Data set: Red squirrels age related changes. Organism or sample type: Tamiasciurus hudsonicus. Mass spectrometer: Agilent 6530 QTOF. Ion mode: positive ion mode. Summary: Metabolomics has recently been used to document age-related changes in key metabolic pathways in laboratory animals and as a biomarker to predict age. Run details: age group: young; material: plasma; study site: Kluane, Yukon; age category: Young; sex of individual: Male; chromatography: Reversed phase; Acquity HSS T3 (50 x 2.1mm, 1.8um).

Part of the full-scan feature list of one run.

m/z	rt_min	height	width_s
160.097	4.38	4.8e3	7
189.019	4.40	7.2e3	4
244.065	4.40	6.3e3	6
196.097	4.40	6.0e3	6
209.090	4.41	4.0e3	9
187.107	4.42	1.1e4	6
211.060	4.43	5.6e3	6
261.144	4.43	3.3e3	9
157.084	4.46	1.2e4	5
135.101	4.47	3.3e3	6
146.063	4.48	3.3e3	5
226.017	4.49	3.4e3	9
210.045	4.50	5.4e3	9
284.150	4.50	4.7e3	6
175.035	4.50	3.6e3	11
225.104	4.51	7.7e3	4
195.064	4.51	4.4e3	7
185.114	4.53	4.2e3	6
246.170	4.54	8.0e3	5
223.066	4.55	4.1e3	5
298.097	4.57	1.6e4	4
245.046	4.57	9.1e3	6
198.046	4.58	4.7e3	6
508.271	4.58	4.2e3	4
311.130	4.58	3.2e3	5
311.127	4.59	3.6e3	5
424.213	4.60	3.8e3	4
97.039	4.60	3.5e3	4
414.183	4.60	5.3e3	4
246.170	4.66	1.1e4	5
447.140	4.68	1.1e4	5
248.118	4.68	7.4e3	8
151.073	4.69	9.8e3	5
261.145	4.71	2.0e4	8
141.089	4.75	3.0e3	6
181.084	4.75	5.6e3	4
169.047	4.75	3.7e3	5
166.051	4.78	4.1e3	7
155.070	4.79	9.5e3	9
153.054	4.85	3.3e3	5
175.034	4.87	3.2e3	9
226.017	4.89	3.6e3	10
210.044	4.90	4.8e3	10
381.105	4.93	5.7e3	6
155.013	4.93	5.6e3	7
224.029	4.93	3.0e3	7
162.055	4.94	3.8e3	7
199.054	4.94	3.4e3	5
261.132	4.95	1.4e4	5
261.041	4.95	1.3e4	5
239.148	4.95	4.5e3	5
366.125	4.99	5.3e3	5
183.099	5.00	1.2e4	10
143.106	5.01	4.4e3	8
199.060	5.02	3.7e3	7
227.125	5.05	3.4e3	4
190.050	5.05	3.1e3	9
257.093	5.08	9.1e3	5
275.139	5.14	1.1e4	5
167.067	5.16	3.5e3	7
197.080	5.20	3.2e3	6
259.087	5.25	6.3e3	5
126.976	5.26	3.6e3	100
110.009	5.27	3.2e3	100
84.960	5.30	1.0e4	100
116.029	5.32	3.0e3	99
265.120	5.36	4.9e3	4
182.993	5.39	4.0e3	3
126.985	5.41	3.2e3	17
227.132	5.44	3.1e3	2
225.086	5.46	9.5e3	4
274.084	5.46	4.4e3	5
93.055	5.47	9.9e3	6
273.078	5.47	3.6e3	4
120.054	5.49	1.6e4	5
206.058	5.49	1.3e4	8
141.067	5.49	7.5e3	7
138.063	5.50	1.7e4	6
116.030	5.53	3.2e3	194
169.094	5.53	3.0e3	6
227.099	5.54	5.1e3	4
211.103	5.56	3.2e3	8
777.237	5.66	4.0e3	5
118.094	5.66	3.7e3	19
69.074	5.66	3.6e3	5
155.073	5.66	8.9e3	5
61.012	5.66	4.0e3	6
455.157	5.67	1.1e4	5
115.080	5.68	6.1e3	5
118.087	5.71	4.2e3	416
116.520	5.76	9.5e3	6
176.074	5.76	3.4e3	7
137.034	5.76	7.0e3	6
323.078	5.76	4.6e3	8
232.035	5.76	4.2e3	7
409.140	5.77	1.6e4	5
91.057	5.77	3.1e3	5
134.041	5.83	3.0e3	41
126.978	5.85	4.0e3	45
252.089	5.86	6.9e3	7
274.072	5.86	4.1e3	7
125.061	5.87	6.0e3	6
143.071	5.88	7.9e3	5
185.116	5.92	1.6e4	4
213.076	5.98	1.2e4	5
199.096	5.99	3.5e3	5
257.101	6.07	4.1e3	5
172.098	6.10	3.1e3	6
283.176	6.12	5.3e3	5
305.158	6.13	1.3e4	5
190.031	6.14	4.1e3	4
151.026	6.16	4.5e3	4
300.102	6.25	4.5e3	5
318.112	6.26	6.4e3	5
322.202	6.36	5.1e3	14
167.015	6.38	3.1e3	45
260.186	6.39	8.7e3	5
129.092	6.41	7.5e3	4
111.081	6.41	3.5e3	5
83.086	6.41	3.8e3	5
255.075	6.44	1.6e4	6
137.061	6.44	8.1e3	5
203.140	6.45	9.4e3	5
130.070	6.45	4.3e3	5
114.128	6.50	1.1e4	5
213.075	6.50	6.3e3	4
385.129	6.50	6.0e3	6
380.172	6.50	3.6e3	6
171.100	6.52	3.6e3	7
227.091	6.53	4.6e3	6
187.097	6.54	6.5e3	5
169.086	6.54	5.5e3	6
209.080	6.55	1.3e4	5
204.124	6.55	3.3e3	5
251.104	6.61	1.1e4	5
149.059	6.66	3.8e3	6
202.145	6.66	3.6e3	4
189.054	6.66	5.2e3	5
107.049	6.67	6.9e3	5
364.177	6.73	6.2e3	6
283.134	6.73	3.1e3	6
369.132	6.74	8.5e3	6
329.140	6.74	6.5e3	5
311.130	6.74	3.3e3	5
285.151	6.74	3.1e3	5
139.112	6.79	1.4e4	5
446.231	6.82	4.4e3	4
243.134	6.82	3.4e3	6
158.005	6.88	4.8e3	194
143.070	6.90	4.2e3	6
183.064	6.91	1.1e4	5
273.182	6.92	4.7e3	4
255.128	6.97	6.2e3	5
275.161	6.98	7.0e3	5
196.096	6.99	3.1e3	5
216.064	7.02	6.4e3	5
194.081	7.02	3.2e3	5
147.045	7.04	3.5e3	5
165.056	7.05	4.7e3	6
215.135	7.13	6.2e3	4
349.185	7.16	1.8e4	4
344.228	7.16	5.9e3	4
327.202	7.16	5.7e3	4
297.139	7.18	9.8e3	4
241.098	7.19	4.0e3	5
128.107	7.33	3.5e3	6
132.102	7.33	3.5e3	10
196.095	7.34	8.0e3	6
174.113	7.34	7.5e3	6
216.159	7.35	3.3e3	4
281.130	7.38	5.3e3	5
215.125	7.43	7.4e3	6
227.091	7.44	3.0e3	6
287.160	7.46	5.3e3	5
167.014	7.46	3.3e3	72
242.176	7.46	1.0e4	5
181.084	7.48	5.4e3	5
354.192	7.53	4.3e3	11
182.566	7.55	3.3e3	5
283.134	7.56	1.7e4	5
329.140	7.56	1.0e4	5
311.130	7.56	5.5e3	5
206.082	7.56	7.6e3	5
228.064	7.56	4.7e3	5
185.127	7.58	4.0e3	5
215.127	7.63	3.4e3	5
215.125	7.64	3.6e3	13
167.071	7.67	1.7e4	5
291.101	7.67	3.6e3	7
377.147	7.75	1.5e4	4
230.117	7.78	4.1e3	4
181.084	7.80	6.7e3	5
146.062	7.81	5.4e3	6
147.057	7.82	1.5e4	5
209.110	7.87	3.0e3	7
208.097	7.87	1.2e4	6
230.080	7.87	9.0e3	5
166.086	7.87	3.2e3	6
210.111	7.88	8.9e3	5
170.117	7.88	8.2e3	4
